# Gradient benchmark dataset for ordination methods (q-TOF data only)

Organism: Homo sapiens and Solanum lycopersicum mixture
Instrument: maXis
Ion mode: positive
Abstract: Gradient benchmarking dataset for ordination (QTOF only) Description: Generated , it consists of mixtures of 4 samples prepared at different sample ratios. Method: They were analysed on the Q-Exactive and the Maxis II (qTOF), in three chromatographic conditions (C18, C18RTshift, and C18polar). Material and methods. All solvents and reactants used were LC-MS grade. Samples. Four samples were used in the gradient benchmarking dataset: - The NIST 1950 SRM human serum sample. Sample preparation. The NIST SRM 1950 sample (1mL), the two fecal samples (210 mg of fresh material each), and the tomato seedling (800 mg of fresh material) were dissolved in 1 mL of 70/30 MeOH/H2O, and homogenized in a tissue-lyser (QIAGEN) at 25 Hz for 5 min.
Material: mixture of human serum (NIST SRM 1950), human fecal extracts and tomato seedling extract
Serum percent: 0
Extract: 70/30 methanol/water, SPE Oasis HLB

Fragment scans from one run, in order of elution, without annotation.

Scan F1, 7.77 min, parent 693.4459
moz = [307.2273, 513.3580, 281.1743, 207.1385, 171.1167, 514.3605, 691.4067, 147.1171, 308.2289, 215.1797, 161.1319, 189.1272, 282.1800, 121.0997, 145.1017, 133.0997, 93.0695, 105.0687, 413.1803, 233.1896, 149.1341, 109.1006, 119.0837, 135.1167, 123.0788, 208.1415, 129.0660, 187.1458, 216.1807, 131.0855, 109.0639, 515.3561, 519.2950, 151.1150, 177.1264, 309.2314]
I = [100, 44, 38, 28, 21, 19, 18, 18, 17, 12, 10, 9, 9, 9, 6, 6, 6, 5, 5, 5, 5, 5, 4, 4, 3, 3, 3, 3, 3, 3, 3, 2, 2, 2, 2, 2]

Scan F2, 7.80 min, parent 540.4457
moz = [340.3224, 283.2634, 341.3212, 123.1167, 102.0911, 284.2646, 300.2878, 366.3352, 342.3296, 301.0549, 179.0979, 128.1107, 283.1844, 109.0629, 285.2809]
I = [100, 28, 20, 14, 6, 4, 4, 3, 3, 3, 3, 3, 2, 2, 2]

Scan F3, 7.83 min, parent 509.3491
moz = [245.0484, 165.0906, 205.1213, 285.0804, 246.0512, 166.0896, 206.1238, 151.0768, 286.0885, 256.2623, 179.1049, 247.0431, 192.1105, 189.0896, 204.1115, 191.1060, 130.0650, 137.0974, 187.1181, 299.1721, 177.0908, 317.1844, 177.1248, 216.1522, 163.0758, 137.0556]
I = [100, 93, 53, 34, 18, 11, 10, 10, 8, 7, 7, 6, 5, 5, 5, 5, 5, 4, 4, 4, 4, 4, 4, 4, 4, 4]

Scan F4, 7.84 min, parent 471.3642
moz = [321.2779, 322.2849, 173.0575, 213.0823, 112.1197, 417.1230, 173.0300, 253.0748, 310.2004]
I = [100, 27, 25, 13, 12, 11, 9, 9, 8]

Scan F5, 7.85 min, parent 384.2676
moz = [135.0436, 136.0469, 131.0482, 161.0616, 187.0762, 149.0569, 175.0761, 103.0534, 283.1645, 123.0445, 107.0480, 145.0647, 110.0597, 322.3080, 189.0935, 185.0981, 157.0659, 172.0834, 296.2026, 147.1147, 147.0775, 146.0624, 295.1886, 128.1074, 91.0525, 313.1998, 382.3392, 183.1147, 95.0458, 214.0907, 207.0290, 133.1062, 132.0432, 141.0675, 215.0965, 157.1032]
I = [100, 13, 12, 9, 8, 6, 6, 5, 4, 4, 4, 4, 3, 3, 3, 2, 2, 2, 2, 2, 2, 2, 2, 2, 2, 2, 2, 2, 2, 2, 2, 2, 2, 1, 1, 1]

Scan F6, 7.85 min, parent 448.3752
moz = [191.1059, 164.0816, 192.1097, 189.0928, 151.0736, 152.0839, 430.3449, 165.0875, 203.1108, 163.1146, 190.0970, 173.0882, 217.1313, 279.2676, 109.1003, 150.0652, 155.0116, 412.3372, 163.0756, 193.1065, 153.0853, 177.0913, 221.1137, 179.1769, 145.1001, 175.0789, 431.3285, 218.1326, 429.3256, 121.0640]
I = [100, 29, 14, 12, 10, 9, 6, 6, 4, 4, 4, 3, 3, 3, 2, 2, 2, 2, 2, 2, 2, 2, 2, 2, 1, 1, 1, 1, 1, 1]

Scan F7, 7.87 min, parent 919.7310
moz = [471.3438, 472.3484, 470.3366, 473.3507, 321.2762, 469.3302, 917.6815]
I = [100, 29, 29, 4, 3, 2, 2]

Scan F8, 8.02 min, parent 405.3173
moz = [151.0750, 191.1058, 152.0783, 123.0788, 205.1221, 150.0669, 177.0923, 175.1131, 165.0925, 173.0938, 358.2891, 387.2900, 339.2164, 151.0285, 192.1100, 122.0732, 138.0727, 178.0956, 163.1140, 117.9503, 185.1322, 172.0860, 187.1096, 203.1195, 161.1321, 164.0817, 95.0850, 111.0436, 189.0923]
I = [100, 17, 11, 4, 3, 3, 3, 2, 2, 2, 2, 2, 1, 1, 1, 1, 1, 1, 1, 1, 1, 1, 1, 1, 1, 1, 1, 1, 1]

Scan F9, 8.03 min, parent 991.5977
moz = [713.3325, 681.3489, 462.2224, 659.3744, 714.3311, 829.4992, 261.2191, 715.9504, 112.0444]
I = [100, 74, 69, 65, 63, 58, 57, 55, 54]

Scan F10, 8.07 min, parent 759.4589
moz = [184.0734, 307.2209, 519.2911, 581.4215, 275.1994, 481.2134, 257.1880, 520.3008, 185.0820, 599.4327, 321.2112, 109.1032, 121.1005, 335.2566, 215.1771, 145.0976, 258.1974, 349.2385, 177.1270, 308.2265, 197.1358, 211.1424, 107.0828, 263.1294, 630.4957, 122.1063, 149.0953, 431.9702]
I = [100, 36, 26, 16, 13, 13, 12, 7, 7, 7, 7, 7, 7, 6, 6, 6, 5, 5, 5, 5, 5, 5, 5, 5, 5, 5, 5, 5]

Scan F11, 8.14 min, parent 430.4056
moz = [311.2935, 151.0731, 312.2965, 337.2032, 177.0902, 191.1069, 205.1219, 135.0788, 319.1984, 167.0692, 189.0897, 203.1116, 152.0794, 368.3141, 173.1287, 231.1294, 338.1989, 428.3577, 176.0912, 178.1243, 311.2321, 319.1645]
I = [100, 36, 25, 22, 22, 22, 14, 11, 7, 7, 6, 6, 6, 6, 5, 5, 5, 5, 5, 4, 4, 4]

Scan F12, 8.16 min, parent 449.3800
moz = [151.0751, 191.1058, 177.0914, 165.0903, 205.1234, 192.1117, 135.0822, 189.0923, 203.1060, 231.1446, 217.1219, 152.0795, 164.0815, 221.1165, 178.0924, 166.9850, 222.1219, 206.1258, 109.0997, 175.1088, 147.0853, 123.0798, 173.0927, 431.3459, 131.0833, 184.9503, 190.0941, 163.0750, 219.1357, 177.1359, 293.2801, 136.0870, 151.1498, 259.1781, 413.3412, 187.1125]
I = [100, 59, 42, 29, 28, 10, 10, 9, 8, 8, 6, 6, 5, 4, 4, 4, 4, 4, 4, 4, 4, 3, 3, 3, 3, 3, 3, 3, 3, 3, 2, 2, 2, 2, 2, 2]

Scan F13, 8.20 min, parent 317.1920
moz = [165.0078, 179.0234, 207.0473, 189.0418, 236.8830, 204.0625, 167.0321, 151.0049]
I = [100, 48, 29, 28, 27, 27, 25, 24]

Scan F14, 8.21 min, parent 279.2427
moz = [95.0845, 109.0988, 145.1001, 135.1160, 123.1171, 147.1175, 133.0997, 105.0696, 121.0995, 81.0699, 119.0860, 159.1150, 91.0533, 93.0687, 161.1314, 149.0963, 107.0821, 131.0837, 96.0887, 149.1374, 137.1302, 137.0955, 173.1262, 187.1513, 261.2210, 179.1404, 191.1437, 223.1722, 243.2050, 136.1193, 117.0710, 123.0809, 108.0888, 210.9222, 163.1476, 124.1177]
I = [100, 72, 25, 25, 24, 20, 19, 19, 18, 17, 13, 12, 12, 9, 9, 8, 8, 8, 8, 8, 8, 7, 7, 7, 6, 6, 6, 6, 5, 5, 5, 5, 5, 5, 5, 4]

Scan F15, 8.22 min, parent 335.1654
moz = [174.9909, 189.0073, 140.9844, 185.0104, 143.0005, 166.9995, 191.0010, 169.0151, 157.0160, 176.9888, 163.0053, 225.0413, 201.0069, 177.0230, 170.9983, 184.9883, 154.9987, 164.9967, 227.0323, 199.0249, 153.9902, 148.9872, 223.0262, 160.9800, 186.9892, 131.0004, 182.9953, 161.0079, 171.0300, 156.9926, 203.0108, 172.9930, 333.1484, 128.9862, 175.0260, 178.9865]
I = [100, 88, 69, 49, 45, 41, 41, 39, 38, 37, 33, 30, 28, 28, 27, 27, 26, 25, 24, 23, 22, 21, 21, 20, 19, 19, 18, 18, 18, 18, 18, 16, 15, 15, 15, 15]

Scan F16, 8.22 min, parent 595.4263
moz = [335.1902, 317.1787, 336.1952, 318.1819, 319.1870, 358.2035, 335.1356, 337.1951, 359.2115, 354.1982, 353.1995]
I = [100, 95, 21, 18, 3, 3, 2, 2, 1, 1, 1]

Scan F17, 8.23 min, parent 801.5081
moz = [491.2629, 551.2839, 492.2670, 333.2047, 520.2675, 519.2678, 552.2971, 523.2578, 799.4573, 493.2659, 243.0834, 703.4141, 334.2178, 623.4263, 283.0249, 663.3527, 307.2217, 677.3831, 145.1047, 524.2484, 689.3908, 522.2642, 305.1694, 335.1859, 85.0280, 521.2581, 798.4784]
I = [100, 39, 30, 28, 16, 14, 12, 7, 6, 5, 5, 5, 5, 4, 4, 4, 4, 4, 3, 3, 3, 3, 3, 3, 3, 3, 3]

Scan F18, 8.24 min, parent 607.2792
moz = [579.2612, 547.2313, 548.2380, 519.2419, 580.2670, 333.1518, 520.2385, 332.1451, 473.1955, 330.1295, 581.2615, 447.2213, 475.2064, 474.2026, 446.1990, 461.1917, 575.2327, 521.2452, 605.4258, 331.1390, 549.2363, 487.2005, 506.2387, 605.3998, 445.2029, 166.0095, 501.2225, 254.0853, 225.1094, 269.0800, 221.0656, 582.2768, 328.1126, 505.2341, 344.1508, 308.0898]
I = [100, 100, 63, 52, 37, 37, 26, 22, 20, 16, 15, 14, 14, 11, 11, 10, 10, 10, 9, 9, 8, 8, 7, 7, 7, 7, 7, 6, 6, 6, 6, 6, 6, 6, 6, 6]

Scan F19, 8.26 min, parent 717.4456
moz = [519.2932, 439.1964, 520.2923, 221.1105, 185.0700, 335.2564, 349.1616, 184.0747, 440.1966, 261.2265, 497.3055, 521.2960, 109.1079, 505.4046, 185.0406, 520.2475, 335.1988, 308.2872]
I = [100, 46, 26, 23, 11, 10, 10, 8, 8, 8, 8, 8, 8, 7, 7, 7, 7, 7]

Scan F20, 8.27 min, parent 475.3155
moz = [251.0474, 307.1109, 363.1714, 252.0518, 308.1119, 303.1810, 165.0906, 364.1768, 419.2327, 175.0134, 365.1859, 250.9971, 95.0839, 381.1719, 176.9981, 364.1284, 137.0979, 429.3463]
I = [100, 74, 37, 12, 10, 8, 7, 7, 5, 4, 4, 4, 3, 3, 3, 2, 2, 2]

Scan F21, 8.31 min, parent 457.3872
moz = [203.1799, 191.1804, 189.1632, 249.1851, 231.2068, 135.1135, 204.1826, 147.1163, 167.1086, 192.1830, 133.0989, 163.1487, 221.1895, 107.0843, 161.1308, 205.1995, 217.1943, 175.1474, 105.0678, 190.1645, 149.1293, 165.0963, 163.1087, 233.1910, 121.1002, 439.3479, 203.1469, 231.1007, 177.1610, 231.1411, 349.7957, 193.1571, 187.1464]
I = [100, 58, 30, 13, 13, 12, 12, 12, 11, 11, 9, 9, 9, 8, 7, 7, 5, 5, 5, 5, 5, 5, 5, 5, 5, 5, 4, 4, 4, 4, 4, 4, 4]

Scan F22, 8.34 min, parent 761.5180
moz = [307.2254, 184.0725, 501.3544, 308.2334, 502.3594, 275.2018, 269.1738, 541.3823, 413.2110, 173.0458, 147.1145, 231.1729, 135.1163, 349.2362, 121.1011, 117.0690, 233.1934, 581.4326, 173.1316, 151.1137, 105.0721, 195.1340, 185.0788, 335.2665, 247.1706, 159.1172, 149.1267, 211.1445, 215.1754, 305.2080, 542.3942, 645.4009, 503.3589, 223.1516, 93.0669, 257.1866]
I = [100, 62, 29, 19, 15, 14, 14, 14, 12, 11, 11, 10, 10, 8, 8, 8, 8, 7, 7, 7, 6, 6, 6, 6, 6, 5, 5, 5, 5, 5, 5, 5, 5, 5, 5, 5]

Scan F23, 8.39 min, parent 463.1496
moz = [225.0431, 299.0623, 223.0621, 300.0622, 281.0518, 165.0908, 226.0425, 301.0585, 285.0114, 355.0721, 227.0417, 283.0338, 207.0312, 224.0631, 167.0554, 203.1058, 282.0520, 356.0695, 357.0680, 299.0206, 205.1176, 359.0273, 208.0311, 149.0455, 209.0185, 287.0104, 149.0936, 267.0041, 268.9808, 169.0397, 191.1083, 302.0642, 284.0399, 185.0132, 303.0163, 286.0116]
I = [100, 86, 47, 27, 17, 16, 16, 12, 12, 11, 10, 9, 9, 8, 7, 5, 4, 4, 4, 3, 3, 3, 3, 3, 3, 3, 2, 2, 2, 2, 2, 2, 2, 2, 2, 2]

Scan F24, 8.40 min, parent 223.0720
moz = [207.0316, 191.0008, 209.0130, 155.9756, 208.0338, 192.0071, 102.9482, 214.9881, 132.9612, 95.0838, 151.0244, 96.9374, 211.0105, 90.0414, 194.9940, 196.9749, 169.0405]
I = [100, 95, 90, 58, 36, 35, 29, 28, 28, 24, 23, 20, 20, 19, 19, 19, 19]

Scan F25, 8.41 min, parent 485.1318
moz = [227.0409, 225.0443, 301.0590, 300.0616, 226.0430, 299.0607, 228.0368, 321.2776, 287.0099, 223.0596, 302.0637, 224.0571, 281.0509, 209.0263, 483.3443, 358.0746, 289.9050, 322.2447, 204.1053, 210.0381, 293.0625]
I = [100, 98, 71, 58, 53, 48, 34, 32, 30, 27, 25, 23, 22, 19, 17, 15, 15, 14, 14, 14, 14]

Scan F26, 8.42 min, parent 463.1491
moz = [225.0438, 299.0621, 223.0640, 300.0629, 226.0427, 285.0100, 281.0508, 301.0601, 227.0398, 283.0321, 203.1063, 207.0318, 167.0545, 355.0717, 165.0903, 224.0650, 266.9995, 286.0119, 284.0312, 282.0533, 303.0255, 356.0703, 166.0975, 297.0867, 149.0466, 359.0307, 265.0232, 302.0559, 168.0569, 205.1229, 169.0512, 229.1220, 208.0311, 209.0110, 357.0730, 178.0998]
I = [100, 98, 49, 24, 21, 14, 12, 11, 11, 10, 9, 8, 7, 7, 6, 6, 4, 4, 3, 3, 3, 2, 2, 2, 2, 2, 2, 2, 1, 1, 1, 1, 1, 1, 1, 1]

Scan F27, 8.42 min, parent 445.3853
moz = [165.0907, 203.1062, 166.0941, 137.0946, 177.0892, 189.0921, 204.1107, 231.1386, 191.1040, 109.1001, 151.0754, 217.1259, 221.1167, 225.0417, 149.0947, 203.0743, 245.1560, 359.0267, 427.3520, 167.0567]
I = [100, 17, 11, 6, 5, 4, 4, 3, 3, 2, 2, 2, 2, 2, 2, 1, 1, 1, 1, 1]

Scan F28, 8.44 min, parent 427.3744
moz = [165.0900, 203.1067, 189.0908, 166.0957, 204.1125, 217.1191, 137.0960, 189.1245, 191.1092, 125.0571, 149.0952, 205.1180, 151.0784, 177.0910, 176.0853, 190.0972, 118.0669, 175.1047, 95.0836, 157.0950, 409.3409, 109.0994, 135.1140]
I = [100, 85, 34, 15, 15, 13, 10, 8, 7, 7, 7, 7, 6, 6, 5, 5, 4, 4, 4, 4, 4, 3, 3]

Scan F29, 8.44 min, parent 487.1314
moz = [485.3631, 485.1127, 322.2785, 484.8924, 227.0589, 191.1073, 369.0797, 225.0563]
I = [100, 55, 5, 4, 3, 3, 3, 3]

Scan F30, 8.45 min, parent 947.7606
moz = [485.3590, 484.3528, 486.3622, 487.3617, 483.3400, 321.2713, 335.2533, 625.4487, 147.1143, 484.2627, 626.4470, 485.2547, 778.2151, 322.2893, 481.3726, 149.0970, 273.1859, 680.8010]
I = [100, 45, 35, 5, 5, 4, 3, 3, 2, 2, 2, 2, 2, 2, 2, 2, 2, 2]

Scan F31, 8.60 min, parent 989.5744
moz = [711.3091, 681.3480, 273.1876, 249.1473, 145.0506, 712.3392]
I = [100, 81, 78, 67, 62, 61]

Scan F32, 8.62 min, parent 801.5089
moz = [523.2527, 519.2832, 184.0733, 524.2731, 146.9897, 305.1711, 799.4549, 549.2656, 97.0971, 472.2517, 109.0678, 520.2748, 799.5066, 730.6353, 261.2253, 243.0861, 491.2771, 307.1973]
I = [100, 66, 38, 33, 27, 27, 26, 24, 19, 19, 19, 19, 18, 18, 18, 18, 17, 17]

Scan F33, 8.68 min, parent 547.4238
moz = [311.1900, 329.1995, 312.1944, 293.1789, 330.2061, 494.0035, 531.3025, 313.1996, 334.2174, 182.0409, 294.1790, 391.9767, 331.2209, 545.3820, 120.0926, 335.2022, 147.0847, 302.2015, 111.0398, 227.1223, 405.1357, 497.5257, 337.1786]
I = [100, 53, 22, 20, 10, 4, 4, 3, 2, 2, 2, 2, 2, 2, 2, 2, 2, 2, 2, 2, 2, 2, 2]

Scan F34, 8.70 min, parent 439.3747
moz = [203.1795, 189.1627, 191.1785, 205.1959, 201.1640, 204.1834, 147.1165, 149.1328, 121.1011, 135.1152, 133.1009, 163.1488, 107.0853, 217.1953, 109.0995, 177.1620, 161.1330, 249.1859, 119.0845, 153.0923, 215.1791, 175.1488, 277.2132, 190.1642, 123.1155, 145.0984, 162.1373, 187.1484, 192.1818, 186.0655, 137.1315, 437.1902, 167.1082, 93.0696, 105.0701, 393.3499]
I = [100, 58, 39, 16, 16, 15, 15, 15, 14, 13, 13, 11, 11, 11, 11, 11, 10, 9, 9, 8, 7, 7, 7, 6, 5, 5, 5, 4, 4, 4, 4, 4, 4, 3, 3, 3]

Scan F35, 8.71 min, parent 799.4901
moz = [491.2603, 311.1905, 549.2640, 331.1878, 519.2920, 329.2010, 523.2526, 492.2692, 797.4276, 335.2622, 469.2818, 121.1023, 332.1945, 524.2520, 183.0664, 797.5524, 704.4141, 679.3719, 440.2837, 333.2127, 550.2764, 493.2667, 563.2831, 715.3984, 454.3033, 703.4310, 591.3186, 307.2186, 305.1787, 131.0866, 520.2712, 543.4838, 457.2225, 127.0373, 311.1360, 277.2174]
I = [100, 38, 23, 22, 21, 16, 15, 14, 9, 9, 7, 7, 7, 6, 6, 5, 5, 5, 5, 4, 4, 4, 4, 4, 4, 4, 4, 4, 4, 4, 4, 4, 4, 3, 3, 3]

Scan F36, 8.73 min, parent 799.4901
moz = [491.2598, 492.2546, 184.0770, 519.2952, 549.2691, 139.1193, 331.1880, 247.1655, 329.2050, 86.0974, 186.0789, 523.2361, 179.0721, 440.2956, 493.2522, 338.2438, 185.0413]
I = [100, 42, 34, 33, 26, 19, 18, 18, 17, 17, 16, 16, 15, 15, 15, 14, 14]

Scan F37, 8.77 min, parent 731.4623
moz = [519.2930, 184.0734, 453.2146, 520.2991, 97.0292, 195.1394, 149.1321, 465.3518, 143.0826, 497.3184, 243.0891, 729.4300, 147.1139, 335.2607, 106.0690, 235.1431, 479.3463]
I = [100, 88, 54, 26, 21, 13, 13, 12, 11, 11, 10, 10, 9, 9, 8, 8, 8]

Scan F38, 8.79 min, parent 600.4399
moz = [221.1539, 352.2385, 165.0913, 203.1429, 157.1008, 233.1538, 303.1963, 145.1003, 159.1159, 171.1163, 185.1315, 183.1164, 237.1543, 133.1007, 197.1324, 143.0853, 211.1482, 121.1000, 167.1067, 119.0848, 255.1742, 173.1319, 365.2466, 161.0968, 209.1328, 169.1010, 107.0848, 195.1167, 147.1166, 189.1265, 234.1599, 287.2008, 299.1998, 520.3540, 199.1467, 175.1104]
I = [100, 62, 56, 55, 52, 50, 44, 42, 39, 38, 37, 33, 33, 32, 32, 30, 30, 29, 29, 29, 27, 27, 26, 24, 24, 24, 23, 23, 23, 22, 21, 21, 21, 20, 20, 20]

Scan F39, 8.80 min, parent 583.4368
moz = [221.1534, 209.1325, 145.1014, 157.1002, 173.1318, 183.1156, 165.0911, 195.1159, 203.1414, 119.0829, 171.1185, 197.1335, 185.1322, 199.1482, 207.1168, 223.1484, 143.0836, 247.1498, 211.1476, 133.1010, 275.1812, 131.0854, 121.1006, 222.1394, 283.2052, 235.1485, 169.1018, 159.1166, 233.1308, 261.1648, 249.1632, 191.1452, 107.0839, 181.1031, 222.1592, 93.0706]
I = [100, 79, 74, 65, 64, 61, 60, 57, 53, 52, 51, 51, 50, 49, 46, 44, 42, 40, 38, 37, 36, 36, 35, 34, 32, 31, 31, 30, 30, 30, 26, 26, 25, 25, 24, 24]

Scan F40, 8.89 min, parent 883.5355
moz = [627.2634, 721.4523, 659.3669, 147.1174, 743.4502, 629.2731, 208.1470, 207.1384, 628.2561, 660.3640, 497.3137, 281.1690, 545.3629, 437.1856, 519.2844]
I = [100, 38, 33, 21, 19, 16, 16, 15, 15, 14, 14, 11, 10, 9, 9]
